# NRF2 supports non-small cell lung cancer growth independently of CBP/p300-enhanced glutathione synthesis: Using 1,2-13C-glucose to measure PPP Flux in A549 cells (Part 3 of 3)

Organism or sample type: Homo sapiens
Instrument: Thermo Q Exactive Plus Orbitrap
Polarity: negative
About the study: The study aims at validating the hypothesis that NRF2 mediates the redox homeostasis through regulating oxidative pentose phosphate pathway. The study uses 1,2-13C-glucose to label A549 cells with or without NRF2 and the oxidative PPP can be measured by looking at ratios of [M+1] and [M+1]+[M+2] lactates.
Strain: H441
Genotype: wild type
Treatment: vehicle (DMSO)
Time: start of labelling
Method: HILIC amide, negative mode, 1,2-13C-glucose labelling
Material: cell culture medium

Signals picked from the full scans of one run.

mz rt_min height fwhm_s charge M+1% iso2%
507.056 1.24 2.2e5 2 1 28 -
217.011 1.24 2.0e5 4 - - -
89.023 1.24 1.6e5 3 - - -
362.952 1.24 1.3e5 2 - - -
429.079 1.24 1.2e5 1 - - -
498.289 1.24 1.2e5 1 - - -
255.121 1.24 1.2e5 1 - - -
398.123 1.24 1.1e5 8 - - -
471.126 1.24 1.1e5 1 - - -
168.102 1.24 1.1e5 2 - - -
365.210 1.24 9.4e4 1 - - -
197.118 1.24 9.0e4 3 - - -
389.027 1.24 8.9e4 1 - - -
371.328 1.24 8.7e4 2 - - -
117.033 1.24 8.4e4 2 - - -
195.102 1.24 8.2e4 3 - - -
329.233 1.25 1.0e6 2 1 17 -
136.990 1.25 3.9e5 3 - - -
418.069 1.25 2.2e5 2 - - -
101.034 1.25 1.6e5 3 - - -
392.229 1.25 1.4e5 2 - - -
74.006 1.25 9.2e4 1 - - -
225.113 1.25 8.0e4 3 - - -
101.023 1.25 5.5e5 3 - - -
88.011 1.25 4.5e5 2 - - -
185.117 1.25 2.8e5 5 - - -
255.114 1.25 2.6e5 2 - - -
211.097 1.25 1.9e5 2 - - -
68.013 1.25 1.7e5 17 - - -
356.972 1.25 1.4e5 1 - - -
305.097 1.25 1.3e5 2 - - -
348.042 1.25 1.3e5 3 - - -
229.050 1.25 1.1e5 1 - - -
261.109 1.25 9.8e4 2 - - -
165.996 1.25 8.2e4 1 - - -
369.097 1.25 8.0e4 8 - - -
383.991 1.26 4.2e5 2 - - -
425.123 1.26 2.7e5 3 - - -
89.023 1.26 1.9e5 6 - - -
159.065 1.26 1.8e5 4 - - -
208.054 1.26 1.5e5 3 - - -
370.108 1.26 1.5e5 3 - - -
159.102 1.26 1.2e5 2 - - -
187.133 1.26 1.1e5 2 - - -
201.149 1.26 1.1e5 1 - - -
302.985 1.26 1.0e5 1 - - -
200.128 1.26 9.0e4 1 - - -
309.171 1.26 8.9e4 2 - - -
99.044 1.26 8.3e4 4 - - -
115.075 1.26 9.8e5 6 1 10 -
330.032 1.26 8.6e5 6 - - -
307.112 1.26 6.6e5 3 1 20 -
101.059 1.26 6.4e5 7 1 7 -
123.901 1.26 2.6e5 9 - - -
169.876 1.26 2.6e5 7 - - -
328.070 1.26 1.6e5 3 - - -
148.032 1.26 1.5e5 2 - - -
187.060 1.26 1.5e5 2 - - -
327.086 1.26 1.4e5 6 - - -
274.048 1.26 1.3e5 2 - - -
305.171 1.26 1.3e5 2 - - -
305.010 1.26 1.1e5 4 - - -
295.085 1.26 8.8e4 4 - - -
125.060 1.26 8.4e4 1 - - -
116.886 1.26 8.4e4 3 - - -
117.927 1.27 1.2e6 7 - - -
202.987 1.27 5.1e5 64 - - -
248.846 1.27 4.6e5 4 - - -
303.013 1.27 3.0e5 5 - - -
327.057 1.27 1.7e5 11 - - -
301.051 1.27 9.0e4 11 - - -
128.009 1.27 8.4e4 11 - - -
196.994 1.27 2.7e5 29 - - -
302.055 1.27 1.6e5 9 - - -
145.086 1.27 9.4e4 3 - - -
125.899 1.27 8.9e4 3 - - -
183.102 1.27 8.7e4 5 - - -
129.018 1.27 6.5e5 3 - - -
210.931 1.27 4.3e5 8 - - -
201.025 1.27 2.1e5 11 - - -
232.979 1.27 2.1e5 7 - - -
173.003 1.27 1.9e5 7 - - -
173.957 1.27 1.4e5 9 - - -
250.981 1.27 1.1e5 6 - - -
298.060 1.27 1.1e5 4 - - -
169.873 1.27 9.5e4 4 - - -
85.028 1.28 2.0e5 6 - - -
116.971 1.28 1.1e5 4 - - -
136.025 1.28 8.9e4 6 - - -
137.985 1.28 8.7e4 6 - - -
286.912 1.28 2.5e5 5 - - -
130.956 1.28 1.1e5 4 - - -
237.950 1.28 9.4e4 6 - - -
257.939 1.28 8.1e4 8 - - -
249.025 1.29 2.7e5 7 - - -
116.933 1.29 2.1e5 2 - - -
314.930 1.29 1.4e5 11 - - -
229.039 1.29 9.2e4 11 - - -
172.957 1.29 1.1e6 13 - - -
134.035 1.29 5.4e5 4 - - -
